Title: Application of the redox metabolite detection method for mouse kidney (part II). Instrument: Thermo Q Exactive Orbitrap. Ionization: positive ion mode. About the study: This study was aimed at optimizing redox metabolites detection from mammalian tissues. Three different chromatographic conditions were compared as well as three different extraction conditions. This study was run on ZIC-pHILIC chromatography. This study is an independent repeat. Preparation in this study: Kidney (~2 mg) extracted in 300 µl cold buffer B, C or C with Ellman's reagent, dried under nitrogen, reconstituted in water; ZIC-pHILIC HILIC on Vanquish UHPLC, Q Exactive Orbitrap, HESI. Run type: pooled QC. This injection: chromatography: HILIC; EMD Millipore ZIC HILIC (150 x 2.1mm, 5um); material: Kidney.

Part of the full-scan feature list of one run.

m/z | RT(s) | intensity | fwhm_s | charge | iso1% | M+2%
320.001 | 726 | 1.9e5 | 26 | - | - | -
304.023 | 726 | 1.6e5 | 24 | - | - | -
230.027 | 726 | 1.3e5 | 28 | - | - | -
362.985 | 726 | 1.2e5 | 22 | - | - | -
381.079 | 726 | 1.1e5 | 17 | - | - | -
206.055 | 726 | 8.7e4 | 20 | - | - | -
181.991 | 726 | 8.5e4 | 26 | - | - | -
376.124 | 726 | 8.1e4 | 13 | - | - | -
458.922 | 726 | 7.5e4 | 17 | - | - | -
384.967 | 726 | 7.1e4 | 13 | - | - | -
327.078 | 726 | 6.9e4 | 13 | - | - | -
296.985 | 728 | 2.5e5 | 24 | - | - | -
164.103 | 728 | 1.9e5 | 35 | - | - | -
259.939 | 728 | 1.6e5 | 22 | - | - | -
376.951 | 728 | 8.9e4 | 22 | - | - | -
214.032 | 728 | 8.2e4 | 30 | - | - | -
317.150 | 728 | 7.0e4 | 33 | - | - | -
217.028 | 730 | 2.6e5 | 22 | - | - | -
640.046 | 730 | 2.3e5 | 15 | - | - | -
442.959 | 730 | 2.1e5 | 15 | - | - | -
499.951 | 730 | 1.5e5 | 20 | - | - | -
221.983 | 730 | 1.3e5 | 20 | - | - | -
477.969 | 730 | 9.2e4 | 13 | - | - | -
476.935 | 730 | 9.2e4 | 20 | - | - | -
679.901 | 730 | 9.1e4 | 15 | - | - | -
480.915 | 730 | 6.8e4 | 11 | - | - | -
348.151 | 730 | 6.8e4 | 13 | - | - | -
464.941 | 732 | 4.1e5 | 20 | 1 | 18 | -
363.924 | 732 | 2.2e5 | 28 | - | - | -
322.034 | 732 | 1.4e5 | 24 | - | - | -
483.973 | 732 | 1.2e5 | 22 | - | - | -
340.187 | 732 | 6.8e4 | 13 | - | - | -
360.974 | 732 | 6.8e4 | 24 | - | - | -
464.082 | 735 | 6.6e5 | 13 | 1 | 16 | -
606.085 | 735 | 2.9e5 | 15 | - | - | -
486.064 | 735 | 1.8e5 | 13 | - | - | -
232.043 | 735 | 1.4e5 | 33 | - | - | -
628.067 | 735 | 8.8e4 | 15 | - | - | -
245.961 | 735 | 7.9e4 | 24 | - | - | -
246.001 | 735 | 7.8e4 | 30 | - | - | -
125.096 | 735 | 6.2e4 | 30 | - | - | -
375.918 | 735 | 6.1e4 | 20 | - | - | -
142.948 | 737 | 4.8e5 | 122 | - | - | -
411.188 | 737 | 4.8e5 | 13 | 1 | 17 | -
203.053 | 737 | 4.5e5 | 9 | - | - | -
375.224 | 737 | 3.9e5 | 15 | 1 | 21 | -
206.152 | 737 | 2.5e5 | 22 | - | - | -
188.115 | 737 | 2.2e5 | 13 | - | - | -
147.113 | 737 | 2.1e5 | 33 | - | - | -
204.123 | 737 | 1.9e5 | 7 | - | - | -
226.180 | 737 | 1.3e5 | 253 | - | - | -
261.121 | 737 | 1.2e5 | 48 | - | - | -
415.220 | 737 | 1.2e5 | 13 | - | - | -
189.123 | 737 | 1.0e5 | 46 | - | - | -
188.176 | 737 | 9.2e4 | 63 | - | - | -
205.155 | 737 | 9.0e4 | 39 | - | - | -
316.188 | 737 | 6.3e4 | 33 | - | - | -
280.092 | 737 | 6.2e4 | 15 | - | - | -
250.051 | 739 | 2.2e5 | 30 | - | - | -
302.989 | 739 | 1.0e5 | 30 | - | - | -
175.119 | 739 | 8.5e4 | 24 | - | - | -
277.940 | 739 | 7.9e4 | 17 | - | - | -
406.146 | 741 | 3.2e5 | 15 | - | - | -
283.957 | 741 | 1.7e5 | 24 | - | - | -
400.146 | 741 | 1.1e5 | 17 | - | - | -
295.951 | 741 | 1.0e5 | 26 | - | - | -
131.162 | 741 | 7.5e4 | 144 | - | - | -
429.198 | 743 | 3.7e5 | 15 | 1 | 19 | -
116.107 | 743 | 1.3e5 | 48 | - | - | -
220.925 | 743 | 1.3e5 | 48 | - | - | -
266.966 | 743 | 1.1e5 | 63 | - | - | -
428.128 | 743 | 1.0e5 | 13 | - | - | -
318.967 | 743 | 9.3e4 | 30 | - | - | -
265.947 | 743 | 8.5e4 | 15 | - | - | -
493.350 | 743 | 8.3e4 | 39 | - | - | -
343.912 | 743 | 6.4e4 | 13 | - | - | -
405.300 | 743 | 6.2e4 | 17 | - | - | -
744.201 | 744 | 8.3e4 | 9 | - | - | -
627.201 | 746 | 5.7e5 | 15 | 1 | 26 | -
742.202 | 746 | 3.3e5 | 13 | - | - | -
371.605 | 746 | 3.0e5 | 13 | 2 | 27 | -
649.184 | 746 | 9.5e4 | 15 | - | - | -
521.382 | 746 | 7.7e4 | 41 | - | - | -
764.185 | 746 | 7.4e4 | 11 | - | - | -
197.154 | 746 | 6.4e4 | 43 | - | - | -
262.907 | 750 | 8.2e4 | 39 | - | - | -
112.087 | 752 | 4.5e5 | 35 | - | - | -
168.946 | 752 | 6.4e4 | 15 | - | - | -
327.078 | 752 | 6.4e4 | 192 | - | - | -
732.295 | 754 | 6.4e5 | 28 | - | - | -
799.321 | 754 | 2.8e5 | 24 | - | - | -
341.003 | 754 | 2.5e5 | 17 | - | - | -
362.985 | 754 | 1.1e5 | 20 | - | - | -
976.280 | 756 | 1.4e5 | 22 | - | - | -
676.350 | 756 | 1.2e5 | 22 | - | - | -
358.030 | 756 | 6.9e4 | 13 | - | - | -
137.046 | 759 | 2.2e5 | 9 | - | - | -
878.852 | 759 | 2.2e5 | 24 | - | - | -
204.123 | 759 | 1.9e5 | 11 | - | - | -
203.053 | 759 | 1.3e5 | 7 | - | - | -
878.452 | 759 | 1.2e5 | 20 | - | - | -
132.077 | 759 | 1.1e5 | 9 | - | - | -
498.220 | 759 | 6.6e4 | 11 | - | - | -
732.378 | 761 | 8.8e5 | 28 | - | - | -
799.230 | 761 | 5.0e5 | 24 | - | - | -
798.593 | 761 | 1.9e5 | 22 | - | - | -
975.947 | 761 | 1.0e5 | 11 | - | - | -
306.076 | 761 | 1.0e5 | 15 | - | - | -
169.134 | 761 | 6.5e4 | 31 | - | - | -
141.051 | 761 | 6.3e4 | 28 | - | - | -
798.957 | 763 | 8.4e5 | 28 | - | - | -
798.866 | 763 | 7.9e5 | 26 | - | - | -
799.048 | 763 | 7.0e5 | 28 | - | - | -
798.775 | 763 | 6.5e5 | 26 | - | - | -
732.628 | 763 | 6.3e5 | 31 | - | - | -
799.140 | 763 | 6.2e5 | 28 | - | - | -
732.210 | 763 | 3.6e5 | 26 | 2 | 106 | -
976.169 | 763 | 2.6e5 | 15 | - | - | -
878.752 | 763 | 2.2e5 | 28 | - | - | -
878.553 | 763 | 1.9e5 | 24 | - | - | -
732.127 | 763 | 1.7e5 | 15 | - | - | -
732.878 | 763 | 1.7e5 | 24 | - | - | -
799.412 | 763 | 1.5e5 | 28 | - | - | -
164.128 | 763 | 1.1e5 | 35 | - | - | -
246.181 | 763 | 8.7e4 | 22 | - | - | -
209.128 | 763 | 8.4e4 | 22 | - | - | -
244.191 | 763 | 7.2e4 | 224 | - | - | -
746.296 | 764 | 8.3e4 | 9 | - | - | -
810.689 | 765 | 6.3e5 | 24 | - | - | -
625.007 | 765 | 6.3e5 | 20 | 1 | 18 | -
163.108 | 765 | 5.2e5 | 22 | - | - | -
743.133 | 765 | 4.9e5 | 24 | - | - | -
422.036 | 765 | 2.9e5 | 15 | - | - | -
343.074 | 765 | 1.9e5 | 15 | - | - | -
646.989 | 765 | 1.9e5 | 17 | - | - | -
618.990 | 765 | 1.8e5 | 15 | - | - | -
891.557 | 765 | 1.8e5 | 22 | - | - | -
891.758 | 765 | 1.7e5 | 17 | - | - | -
676.119 | 765 | 1.6e5 | 28 | - | - | -
640.972 | 765 | 1.4e5 | 15 | - | - | -
976.392 | 765 | 1.3e5 | 28 | - | - | -
891.458 | 765 | 1.1e5 | 28 | - | - | -
190.157 | 765 | 9.7e4 | 17 | - | - | -
189.150 | 765 | 9.1e4 | 17 | - | - | -
990.618 | 765 | 7.5e4 | 20 | - | - | -
492.405 | 765 | 6.5e4 | 52 | - | - | -
732.545 | 767 | 7.4e5 | 28 | - | - | -
878.652 | 767 | 3.3e5 | 28 | - | - | -
676.196 | 767 | 3.1e5 | 9 | - | - | -
810.325 | 767 | 3.0e5 | 28 | - | - | -
581.042 | 767 | 2.9e5 | 17 | 1 | 21 | -
742.882 | 767 | 2.8e5 | 26 | 3 | 151 | -
732.795 | 767 | 2.4e5 | 31 | - | - | -
676.041 | 767 | 2.2e5 | 13 | - | - | -
810.964 | 767 | 2.0e5 | 24 | - | - | -
878.952 | 767 | 1.9e5 | 24 | - | - | -
662.954 | 767 | 8.2e4 | 13 | - | - | -
97.029 | 767 | 6.4e4 | 13 | - | - | -
798.684 | 770 | 3.4e5 | 31 | - | - | -
742.966 | 770 | 2.7e5 | 24 | 3 | 115 | -
810.507 | 772 | 6.3e5 | 26 | - | - | -
810.872 | 772 | 2.9e5 | 28 | - | - | -
743.467 | 772 | 2.0e5 | 26 | - | - | -
686.045 | 772 | 1.9e5 | 17 | - | - | -
810.235 | 772 | 1.6e5 | 22 | - | - | -
685.969 | 772 | 1.3e5 | 17 | - | - | -
811.054 | 772 | 1.0e5 | 11 | - | - | -
685.891 | 772 | 1.0e5 | 13 | - | - | -
891.857 | 772 | 9.2e4 | 13 | - | - | -
744.961 | 772 | 8.0e4 | 9 | - | - | -
810.599 | 774 | 6.1e5 | 24 | - | - | -
115.087 | 774 | 5.4e5 | 20 | - | - | -
810.781 | 774 | 4.0e5 | 24 | - | - | -
132.102 | 774 | 1.8e5 | 37 | - | - | -
686.201 | 774 | 1.1e5 | 9 | - | - | -
218.150 | 774 | 9.7e4 | 22 | - | - | -
70.065 | 774 | 8.6e4 | 20 | - | - | -
141.051 | 774 | 7.1e4 | 66 | - | - | -
743.049 | 776 | 4.6e5 | 24 | - | - | -
810.416 | 776 | 4.1e5 | 31 | - | - | -
743.383 | 776 | 2.0e5 | 28 | - | - | -
287.038 | 776 | 7.2e4 | 48 | - | - | -
148.025 | 776 | 7.2e4 | 221 | - | - | -
256.175 | 776 | 6.8e4 | 42 | - | - | -
118.086 | 778 | 3.8e5 | 9 | - | - | -
97.991 | 778 | 2.8e5 | 494 | - | - | -
891.357 | 778 | 1.6e5 | 7 | - | - | -
139.018 | 778 | 1.0e5 | 208 | - | - | -
204.123 | 778 | 8.6e4 | 20 | - | - | -
122.006 | 778 | 6.8e4 | 61 | - | - | -
142.026 | 778 | 6.5e4 | 42 | - | - | -
176.924 | 778 | 6.1e4 | 99 | - | - | -
177.123 | 780 | 1.4e5 | 22 | - | - | -
743.550 | 780 | 9.3e4 | 11 | - | - | -
116.053 | 785 | 7.6e4 | 202 | - | - | -
234.185 | 785 | 6.4e4 | 302 | - | - | -
347.229 | 787 | 9.2e5 | 20 | 1 | 15 | -
357.225 | 787 | 2.2e5 | 20 | - | - | -
289.150 | 787 | 1.4e5 | 35 | - | - | -
275.208 | 787 | 1.4e5 | 46 | - | - | -
